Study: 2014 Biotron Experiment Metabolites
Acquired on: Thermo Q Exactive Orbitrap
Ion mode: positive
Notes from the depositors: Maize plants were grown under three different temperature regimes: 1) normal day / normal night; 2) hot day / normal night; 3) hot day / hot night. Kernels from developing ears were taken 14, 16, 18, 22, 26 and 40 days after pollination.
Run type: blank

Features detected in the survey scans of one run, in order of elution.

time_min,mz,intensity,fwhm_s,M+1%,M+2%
0.64,202.1439,3.9e4,4,-,-
0.64,278.8947,3.8e4,4,-,-
0.64,128.0459,5.1e4,7,-,-
0.64,167.9716,4.8e4,3,-,-
0.64,117.0916,4.7e4,2,-,-
0.65,334.8544,6.3e4,16,-,-
0.65,124.0509,5.6e4,3,-,-
0.65,188.1283,4.2e4,5,-,-
0.65,182.9201,7.7e4,16,-,-
0.65,141.0662,5.2e4,5,-,-
0.65,172.1527,5.2e4,20,-,-
0.65,164.8924,4.9e4,9,-,-
0.65,247.8706,4.9e4,6,-,-
0.65,194.9917,4.7e4,3,-,-
0.65,186.0075,4.6e4,15,-,-
0.65,152.0920,4.5e4,3,-,-
0.65,165.9830,4.0e4,3,-,-
0.66,136.9710,1.0e5,4,-,-
0.66,121.0080,7.2e4,33,-,-
0.66,228.0075,6.3e4,14,-,-
0.67,183.9854,1.7e5,4,-,-
0.67,185.1173,5.6e4,9,-,-
0.67,84.0816,4.4e4,6,-,-
0.67,141.0717,3.9e4,7,-,-
0.67,159.9470,1.7e5,9,-,-
0.67,213.0184,8.0e4,33,-,-
0.67,149.9796,4.7e4,3,-,-
0.68,226.0687,6.3e4,10,-,-
0.68,163.0025,6.1e4,10,-,-
0.68,215.9228,5.2e4,5,-,-
0.68,292.9590,4.7e4,14,-,-
0.68,204.9686,4.6e4,9,-,-
0.68,158.0128,4.4e4,3,-,-
0.68,163.0604,3.8e4,3,-,-
0.68,160.0230,1.7e5,3,-,-
0.68,176.0134,1.5e5,36,-,-
0.68,154.9669,1.1e5,15,-,-
0.68,136.9959,1.0e5,3,-,-
0.68,118.9775,9.9e4,3,-,-
0.68,202.9756,5.2e4,12,-,-
